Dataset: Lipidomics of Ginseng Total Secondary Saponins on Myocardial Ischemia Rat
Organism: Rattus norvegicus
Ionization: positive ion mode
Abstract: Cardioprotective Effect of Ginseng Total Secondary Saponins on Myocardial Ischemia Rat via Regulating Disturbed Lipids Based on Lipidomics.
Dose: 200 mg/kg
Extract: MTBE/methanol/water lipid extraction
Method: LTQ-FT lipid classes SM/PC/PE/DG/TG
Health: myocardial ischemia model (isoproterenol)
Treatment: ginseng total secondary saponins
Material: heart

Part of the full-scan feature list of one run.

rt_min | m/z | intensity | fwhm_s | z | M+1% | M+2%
14.43 | 919.758 | 1.7e4 | 8 | - | - | -
14.43 | 738.660 | 1.7e4 | 4 | - | - | -
14.44 | 944.769 | 3.6e4 | 11 | 1 | 79 | -
14.44 | 816.707 | 2.8e4 | 7 | 1 | 58 | -
14.46 | 842.722 | 3.0e4 | 9 | 1 | 52 | -
14.46 | 678.674 | 1.7e4 | 5 | - | - | -
14.46 | 630.618 | 1.6e4 | 8 | - | - | -
14.49 | 894.754 | 1.1e5 | 8 | 1 | 60 | 15
14.49 | 868.738 | 5.3e4 | 8 | 1 | 52 | -
14.49 | 899.708 | 1.8e4 | 7 | 1 | 71 | -
14.49 | 678.675 | 1.4e4 | 7 | - | - | -
14.52 | 964.900 | 2.4e4 | 11 | 1 | 68 | -
14.52 | 915.683 | 1.5e4 | 7 | - | - | -
14.53 | 425.215 | 1.3e4 | 21 | - | - | -
14.64 | 885.672 | 6.9e4 | 7 | 1 | 70 | -
14.66 | 863.690 | 8.5e4 | 7 | 1 | 57 | 20
14.66 | 901.646 | 4.3e4 | 7 | 1 | 56 | -
14.66 | 908.748 | 3.5e4 | 8 | 1 | 88 | -
14.69 | 880.717 | 1.0e6 | 8 | 1 | 70 | 24
14.69 | 440.358 | 2.6e4 | 6 | 2 | 70 | -
14.70 | 868.739 | 3.1e4 | 8 | - | - | -
14.70 | 782.569 | 2.2e4 | 7 | - | - | -
14.70 | 970.786 | 1.7e4 | 11 | - | - | -
14.73 | 810.600 | 2.7e4 | 17 | 1 | 65 | -
14.73 | 786.600 | 2.7e4 | 7 | 1 | 70 | -
14.75 | 894.754 | 8.2e4 | 9 | 1 | 62 | -
14.77 | 832.240 | 3.0e4 | 5 | - | - | -
14.78 | 920.770 | 1.8e5 | 11 | 1 | 63 | 22
14.81 | 946.785 | 7.7e4 | 12 | 1 | 66 | -
14.81 | 792.707 | 6.5e4 | 9 | 1 | 62 | -
14.83 | 844.738 | 2.9e5 | 10 | 1 | 62 | 21
14.83 | 818.722 | 1.5e5 | 8 | 1 | 48 | 16
14.83 | 766.691 | 2.7e4 | 10 | - | - | -
14.87 | 896.769 | 1.1e6 | 8 | 1 | 65 | 20
14.87 | 870.754 | 6.2e5 | 9 | 1 | 57 | 15
14.87 | 917.699 | 4.4e4 | 7 | 1 | 64 | -
14.87 | 902.728 | 3.0e4 | 7 | - | - | -
14.87 | 972.801 | 2.7e4 | 16 | - | - | -
14.90 | 893.772 | 8.8e4 | 6 | 1 | 53 | 21
14.90 | 875.710 | 3.8e4 | 7 | - | - | -
14.90 | 897.734 | 2.4e4 | 9 | - | - | -
14.90 | 924.802 | 2.4e4 | 6 | - | - | -
14.95 | 782.569 | 1.9e4 | 5 | - | - | -
15.04 | 949.804 | 5.3e4 | 10 | 1 | 27 | -
15.04 | 815.580 | 2.0e4 | 5 | - | - | -
15.05 | 832.738 | 2.4e4 | 6 | - | - | -
15.07 | 858.754 | 5.9e4 | 7 | 1 | 54 | -
15.07 | 884.768 | 3.3e4 | 6 | - | - | -
15.07 | 973.804 | 1.6e4 | 20 | - | - | -
15.07 | 905.677 | 1.1e4 | 7 | - | - | -
15.09 | 901.724 | 2.7e4 | 9 | - | - | -
15.09 | 917.699 | 2.6e4 | 11 | - | - | -
15.09 | 975.821 | 2.2e4 | 13 | - | - | -
15.12 | 922.785 | 2.4e5 | 14 | 1 | 68 | 21
15.12 | 814.576 | 2.7e4 | 19 | - | - | -
15.13 | 974.817 | 2.7e4 | 18 | - | - | -
15.13 | 943.714 | 2.2e4 | 7 | - | - | -
15.15 | 927.741 | 1.6e4 | 8 | - | - | -
15.24 | 948.800 | 7.0e4 | 11 | - | - | -
15.27 | 820.738 | 2.8e5 | 9 | 1 | 70 | 19
15.27 | 893.698 | 7.0e4 | 14 | - | - | -
15.30 | 846.754 | 8.9e5 | 9 | 1 | 58 | 20
15.30 | 794.723 | 5.9e4 | 6 | - | - | -
15.31 | 872.769 | 2.1e6 | 9 | 1 | 61 | 17
15.31 | 898.784 | 1.7e6 | 9 | 1 | 62 | 19
15.31 | 877.725 | 7.6e4 | 14 | 1 | 62 | -
15.31 | 919.714 | 6.4e4 | 13 | - | - | -
15.31 | 436.385 | 4.8e4 | 7 | - | - | -
15.31 | 449.392 | 4.3e4 | 7 | - | - | -
15.31 | 926.818 | 3.3e4 | 9 | - | - | -
15.31 | 851.709 | 2.8e4 | 15 | - | - | -
15.31 | 867.683 | 2.5e4 | 13 | - | - | -
15.33 | 903.740 | 6.6e4 | 13 | 1 | 82 | -
15.36 | 920.718 | 3.3e4 | 12 | - | - | -
15.37 | 894.702 | 4.1e4 | 12 | - | - | -
15.37 | 898.819 | 1.5e4 | 7 | - | - | -
15.48 | 906.259 | 2.1e4 | 8 | - | - | -
15.48 | 908.255 | 1.7e4 | 6 | - | - | -
15.50 | 950.817 | 6.9e4 | 13 | 1 | 72 | 24
15.51 | 834.754 | 5.1e4 | 8 | 1 | 59 | -
15.53 | 860.770 | 6.9e4 | 9 | 1 | 67 | 23
15.53 | 782.722 | 1.1e4 | 9 | - | - | -
15.56 | 886.785 | 6.3e4 | 10 | 1 | 64 | -
15.56 | 696.537 | 1.2e4 | 7 | - | - | -
15.59 | 808.739 | 2.3e4 | 7 | - | - | -
15.60 | 924.801 | 1.7e5 | 19 | 1 | 77 | 22
15.60 | 935.819 | 5.0e4 | 8 | 1 | 67 | 34
15.60 | 945.730 | 2.5e4 | 8 | - | - | -
15.60 | 929.755 | 2.1e4 | 14 | - | - | -
15.60 | 701.492 | 1.9e4 | 8 | - | - | -
15.60 | 976.832 | 1.8e4 | 17 | - | - | -
15.60 | 810.599 | 1.2e4 | 12 | - | - | -
15.60 | 815.581 | 1.1e4 | 6 | - | - | -
15.79 | 851.779 | 5.3e4 | 12 | - | - | -
15.79 | 869.699 | 4.3e4 | 12 | - | - | -
15.80 | 874.836 | 2.2e4 | 9 | - | - | -
15.82 | 792.595 | 9.3e4 | 39 | 1 | 77 | -
15.82 | 853.725 | 8.3e4 | 12 | - | - | -
15.83 | 874.785 | 2.5e6 | 9 | 1 | 58 | 19
15.83 | 848.769 | 1.6e6 | 9 | 1 | 56 | 18
15.83 | 822.754 | 2.7e5 | 9 | 1 | 48 | 19
15.83 | 437.392 | 5.6e4 | 9 | 2 | 60 | -
15.83 | 424.385 | 4.3e4 | 11 | - | - | -
15.83 | 875.815 | 3.3e4 | 7 | - | - | -
15.83 | 814.576 | 3.2e4 | 6 | - | - | -
15.85 | 900.800 | 1.5e6 | 9 | 1 | 70 | 19
15.85 | 879.741 | 1.0e5 | 13 | 1 | 70 | -
15.85 | 895.714 | 7.7e4 | 17 | - | - | -
15.85 | 905.756 | 5.7e4 | 14 | - | - | -
15.85 | 601.520 | 2.4e4 | 6 | - | - | -
15.86 | 809.622 | 4.8e4 | 16 | - | - | -
15.86 | 874.722 | 4.7e4 | 9 | - | - | -
15.86 | 796.739 | 4.5e4 | 12 | - | - | -
15.86 | 922.732 | 3.5e4 | 4 | - | - | -
15.88 | 450.400 | 3.5e4 | 6 | - | - | -
15.91 | 906.760 | 4.3e4 | 10 | - | - | -
15.94 | 896.717 | 4.1e4 | 19 | - | - | -
15.97 | 926.816 | 1.0e5 | 19 | 1 | 82 | -
15.97 | 921.730 | 4.5e4 | 16 | - | - | -
15.98 | 952.832 | 5.5e4 | 10 | - | - | -
16.00 | 931.772 | 1.4e4 | 16 | - | - | -
16.04 | 953.835 | 2.9e4 | 10 | 1 | 51 | -
16.04 | 928.821 | 1.9e4 | 9 | - | - | -
16.09 | 810.754 | 2.1e4 | 8 | 1 | 63 | -
16.09 | 837.773 | 1.9e4 | 11 | - | - | -
16.09 | 815.580 | 1.4e4 | 15 | - | - | -
16.09 | 883.714 | 1.2e4 | 5 | - | - | -
16.11 | 888.801 | 9.1e4 | 11 | 1 | 58 | 11
16.11 | 862.785 | 8.9e4 | 10 | 1 | 59 | 16
16.11 | 893.756 | 1.3e4 | 8 | - | - | -
16.12 | 914.817 | 2.3e4 | 11 | - | - | -
16.12 | 947.745 | 1.2e4 | 10 | - | - | -
16.15 | 836.770 | 3.5e4 | 12 | - | - | -
16.21 | 910.822 | 1.5e4 | 8 | - | - | -
16.29 | 927.661 | 1.6e4 | 6 | - | - | -
16.37 | 696.538 | 2.0e4 | 5 | - | - | -
16.38 | 856.744 | 4.2e4 | 10 | - | - | -
16.38 | 876.839 | 1.5e4 | 8 | 1 | 85 | -
16.41 | 881.756 | 8.5e4 | 18 | - | - | -
16.41 | 425.393 | 2.1e4 | 12 | - | - | -
16.41 | 902.753 | 1.8e4 | 13 | - | - | -
16.43 | 876.800 | 1.9e6 | 11 | 1 | 62 | 17
16.43 | 897.730 | 7.4e4 | 18 | 1 | 61 | -
16.43 | 438.400 | 5.6e4 | 11 | 2 | 48 | -
16.43 | 980.278 | 3.8e4 | 11 | 1 | 63 | -
16.43 | 577.519 | 2.8e4 | 11 | - | - | -
16.44 | 902.816 | 1.1e6 | 11 | 1 | 65 | 18
16.44 | 850.785 | 1.1e6 | 11 | 1 | 64 | 18
16.44 | 928.832 | 9.4e4 | 14 | 1 | 65 | -
16.44 | 871.714 | 3.8e4 | 16 | 1 | 67 | -
16.46 | 824.770 | 2.6e5 | 12 | 1 | 51 | 19
16.46 | 876.732 | 1.7e4 | 9 | - | - | -
16.47 | 882.759 | 6.6e4 | 15 | - | - | -
16.47 | 855.740 | 5.8e4 | 15 | - | - | -
16.47 | 923.746 | 4.5e4 | 17 | - | - | -
16.50 | 907.772 | 5.1e4 | 13 | 1 | 86 | -
16.50 | 809.622 | 4.8e4 | 9 | - | - | -
16.50 | 905.840 | 1.3e4 | 6 | - | - | -
16.53 | 883.764 | 1.6e4 | 6 | - | - | -
16.55 | 924.749 | 3.1e4 | 11 | - | - | -
16.60 | 954.848 | 2.6e4 | 9 | - | - | -
16.60 | 905.679 | 1.5e4 | 8 | - | - | -
16.69 | 860.806 | 2.4e4 | 11 | 1 | 64 | -
16.70 | 890.816 | 5.7e4 | 11 | 1 | 55 | 19
16.70 | 864.801 | 3.9e4 | 12 | 1 | 67 | -
16.70 | 916.833 | 2.7e4 | 11 | - | - | -
16.70 | 838.785 | 1.6e4 | 11 | - | - | -
16.75 | 917.836 | 1.5e4 | 10 | - | - | -
16.80 | 886.822 | 1.2e4 | 14 | - | - | -
16.80 | 912.837 | 1.1e4 | 8 | - | - | -
17.02 | 701.493 | 4.6e4 | 6 | - | - | -
17.02 | 696.537 | 1.5e4 | 17 | - | - | -
17.02 | 425.214 | 1.2e4 | 17 | - | - | -
17.03 | 679.511 | 9.4e4 | 16 | 1 | 40 | -
17.03 | 814.577 | 5.8e4 | 9 | 1 | 46 | -
17.03 | 403.232 | 1.7e4 | 7 | - | - | -
17.03 | 905.680 | 1.1e4 | 14 | - | - | -
17.05 | 930.848 | 8.3e4 | 11 | 1 | 58 | 19
17.06 | 878.816 | 5.1e5 | 11 | 1 | 62 | 16
17.06 | 905.835 | 2.5e5 | 13 | 1 | 28 | 7
17.06 | 852.801 | 1.9e5 | 11 | 1 | 58 | 18
17.06 | 909.787 | 4.5e4 | 13 | 1 | 58 | 30
17.06 | 857.832 | 4.2e4 | 12 | 1 | 59 | -
17.06 | 899.746 | 3.7e4 | 14 | 1 | 76 | -
17.06 | 926.764 | 2.2e4 | 15 | - | - | -
17.06 | 873.730 | 2.2e4 | 12 | - | - | -
17.06 | 956.863 | 1.6e4 | 6 | 1 | 88 | -
17.09 | 883.772 | 5.5e4 | 13 | 1 | 72 | -
17.12 | 904.832 | 4.1e5 | 13 | - | - | -
17.12 | 905.796 | 1.6e4 | 7 | - | - | -
17.12 | 439.408 | 1.1e4 | 6 | - | - | -
17.14 | 925.762 | 4.5e4 | 11 | - | - | -
17.14 | 857.757 | 2.0e4 | 11 | 1 | 59 | -
17.31 | 403.233 | 1.4e4 | 18 | - | - | -
17.34 | 862.822 | 2.1e4 | 11 | 1 | 63 | -
17.36 | 836.806 | 1.1e4 | 12 | 1 | 63 | -
17.38 | 892.832 | 1.7e4 | 16 | - | - | -
17.38 | 918.848 | 1.4e4 | 11 | - | - | -
17.44 | 893.836 | 1.2e4 | 12 | - | - | -
17.44 | 1055.298 | 1.2e4 | 9 | - | - | -
